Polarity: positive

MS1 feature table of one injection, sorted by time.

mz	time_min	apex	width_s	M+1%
385.298	16.68	3.3e1	6	-
556.587	16.68	2.6e1	3	-
624.630	16.69	5.5e1	6	-
547.512	16.69	2.3e1	4	-
653.685	16.69	1.9e1	4	-
384.350	16.69	1.3e1	6	-
536.518	16.70	4.4e1	5	-
357.262	16.71	4.4e1	5	-
561.507	16.71	3.7e1	6	-
637.647	16.71	2.5e1	4	-
655.596	16.71	2.3e1	3	-
484.494	16.71	1.6e1	3	-
512.418	16.71	1.1e1	5	-
591.557	16.72	4.6e1	2	-
600.554	16.72	4.2e1	4	-
589.539	16.72	2.7e1	3	-
327.256	16.72	1.9e1	4	-
647.636	16.73	3.8e1	4	-
487.373	16.73	2.6e1	4	-
570.467	16.73	2.5e1	3	-
700.666	16.73	2.5e1	5	-
336.314	16.73	1.2e1	6	-
338.343	16.74	5.1e1	11	-
621.613	16.74	4.5e1	8	-
691.678	16.74	2.2e1	7	-
584.619	16.74	2.0e1	3	-
545.478	16.74	2.0e1	3	-
710.671	16.74	1.8e1	5	-
147.932	16.74	7.9e0	4	-
630.587	16.74	4.7e1	4	-
574.534	16.74	4.7e1	11	-
524.511	16.75	4.5e1	5	55
603.562	16.75	4.1e1	7	-
628.579	16.75	3.9e1	10	-
547.499	16.75	2.9e1	4	-
535.507	16.75	2.8e1	6	-
509.479	16.75	2.2e1	5	-
625.545	16.75	2.1e1	3	-
705.523	16.75	1.9e1	3	-
538.531	16.76	5.6e1	6	-
638.650	16.76	4.3e1	6	-
574.527	16.76	3.7e1	7	-
575.526	16.76	3.2e1	5	-
569.580	16.76	3.0e1	6	-
136.019	16.76	1.9e1	6	-
495.469	16.76	1.8e1	8	-
467.436	16.76	1.1e1	4	-
658.609	16.77	4.1e1	4	-
649.656	16.77	3.2e1	10	-
385.301	16.77	3.0e1	5	-
506.456	16.77	2.5e1	6	-
721.713	16.77	1.6e1	5	-
579.560	16.78	5.3e1	14	-
607.602	16.78	5.1e1	5	-
631.588	16.78	4.3e1	4	-
647.625	16.78	3.9e1	5	-
625.678	16.78	1.9e1	6	-
359.234	16.78	1.5e1	3	-
630.601	16.79	5.0e1	8	-
660.643	16.79	4.7e1	5	-
588.543	16.79	4.3e1	4	-
645.606	16.79	3.9e1	4	-
575.531	16.79	3.8e1	6	-
494.462	16.79	3.0e1	8	-
570.598	16.79	2.8e1	3	-
626.556	16.79	2.6e1	4	-
732.742	16.79	1.7e1	6	-
664.475	16.79	1.5e1	4	-
742.603	16.79	1.4e1	5	-
662.649	16.79	5.7e1	3	-
565.548	16.79	5.4e1	19	-
704.713	16.79	3.3e1	2	-
473.348	16.79	2.3e1	6	-
685.634	16.79	2.2e1	2	-
667.610	16.79	1.8e1	4	-
581.581	16.80	5.1e1	9	-
617.570	16.80	4.5e1	5	-
623.613	16.80	4.3e1	4	-
656.615	16.80	3.7e1	11	-
706.700	16.80	3.4e1	4	-
573.506	16.80	3.0e1	4	-
687.613	16.80	2.4e1	2	-
477.411	16.80	1.4e1	6	-
554.561	16.81	5.2e1	11	-
540.550	16.81	4.8e1	18	-
672.641	16.81	3.4e1	4	-
551.544	16.81	3.1e1	5	-
313.236	16.81	2.9e1	14	-
112.085	16.81	1.2e1	3	-
769.699	16.81	1.0e1	4	-
521.496	16.82	2.1e1	6	-
740.685	16.82	1.4e1	5	-
630.596	16.83	5.2e1	4	-
597.613	16.83	4.2e1	6	-
629.575	16.83	3.7e1	7	-
712.683	16.83	1.6e1	8	-
711.670	16.83	9.3e0	3	-
700.662	16.84	3.7e1	4	-
670.635	16.84	3.4e1	6	-
684.656	16.84	2.6e1	5	-
492.449	16.84	2.0e1	7	-
678.688	16.84	4.8e1	5	-
601.542	16.84	4.6e1	4	-
690.680	16.84	4.5e1	4	-
524.523	16.84	4.5e1	5	-
357.267	16.84	3.9e1	10	-
589.543	16.84	3.7e1	5	-
445.323	16.84	3.1e1	7	-
718.727	16.84	3.1e1	4	-
273.168	16.84	2.9e1	4	-
720.733	16.84	2.8e1	4	-
480.444	16.84	2.3e1	7	-
541.127	16.85	5.1e1	4	-
605.573	16.85	4.9e1	4	-
603.562	16.85	4.3e1	6	-
587.531	16.85	3.4e1	11	-
583.493	16.85	1.7e1	5	-
621.414	16.85	1.5e1	4	-
540.167	16.85	1.1e1	5	-
548.521	16.86	4.5e1	5	-
677.667	16.86	3.7e1	5	-
406.331	16.86	3.7e1	4	-
560.520	16.86	3.6e1	7	-
584.610	16.86	3.2e1	4	-
597.632	16.86	3.1e1	4	-
625.540	16.86	2.2e1	3	-
543.126	16.86	1.7e1	4	-
607.595	16.87	5.4e1	8	-
651.653	16.87	4.5e1	8	-
539.528	16.87	4.2e1	4	-
688.670	16.87	3.8e1	7	-
704.687	16.87	3.8e1	4	-
611.629	16.87	3.5e1	4	-
653.578	16.87	2.3e1	4	-
528.555	16.87	1.7e1	6	-
481.430	16.87	1.2e1	5	-
609.612	16.88	4.5e1	7	-
510.502	16.88	4.1e1	10	-
637.645	16.88	3.6e1	4	-
643.590	16.88	3.4e1	5	-
570.474	16.88	2.5e1	6	-
764.551	16.88	2.2e1	4	-
355.281	16.88	1.8e1	6	-
624.626	16.89	4.9e1	3	-
554.567	16.89	4.7e1	5	-
666.679	16.89	4.3e1	6	-
600.553	16.89	3.2e1	7	-
498.496	16.89	2.6e1	3	-
750.536	16.89	2.6e1	10	-
671.619	16.89	2.3e1	8	-
507.460	16.89	2.2e1	5	-
697.639	16.89	1.8e1	5	-
512.417	16.89	1.4e1	6	-
401.295	16.90	4.5e1	4	-
522.510	16.90	3.8e1	4	-
598.607	16.90	3.6e1	5	-
546.509	16.90	3.3e1	8	-
217.109	16.90	3.1e1	7	-
625.553	16.90	2.8e1	3	-
558.499	16.90	2.5e1	8	-
751.507	16.90	1.8e1	5	-
591.563	16.90	5.3e1	8	-
538.530	16.90	5.2e1	9	-
661.650	16.90	3.7e1	14	-
537.521	16.90	3.4e1	6	-
523.495	16.90	3.2e1	9	-
639.668	16.90	2.2e1	6	-
129.993	16.90	1.7e1	5	-
463.402	16.90	1.3e1	5	-
742.732	16.90	1.3e1	3	-
215.137	16.90	1.2e1	5	-
698.652	16.91	3.1e1	4	-
572.511	16.91	2.9e1	5	-
508.484	16.91	2.7e1	6	-
170.100	16.91	2.0e1	5	-
745.625	16.91	1.7e1	3	-
707.491	16.91	1.6e1	4	-
553.546	16.92	4.4e1	7	-
561.515	16.92	4.1e1	5	-
587.535	16.92	3.2e1	5	-
625.662	16.92	2.5e1	4	-
506.468	16.92	1.9e1	5	-
530.473	16.92	1.4e1	6	-
595.592	16.93	5.7e1	9	-
664.659	16.93	5.1e1	6	-
589.549	16.93	3.6e1	4	-
705.696	16.93	2.7e1	5	-
712.674	16.93	2.1e1	4	-
579.554	16.94	4.8e1	6	-
535.494	16.94	3.4e1	5	-
415.296	16.94	2.6e1	6	-
683.616	16.94	1.8e1	4	-
736.703	16.94	1.6e1	5	-
475.386	16.94	1.0e1	4	-
593.578	16.95	5.5e1	4	-
690.690	16.95	4.3e1	5	-
686.558	16.95	1.9e1	3	-
609.606	16.95	5.3e1	5	-
539.536	16.95	3.8e1	8	-
525.520	16.95	3.7e1	3	-
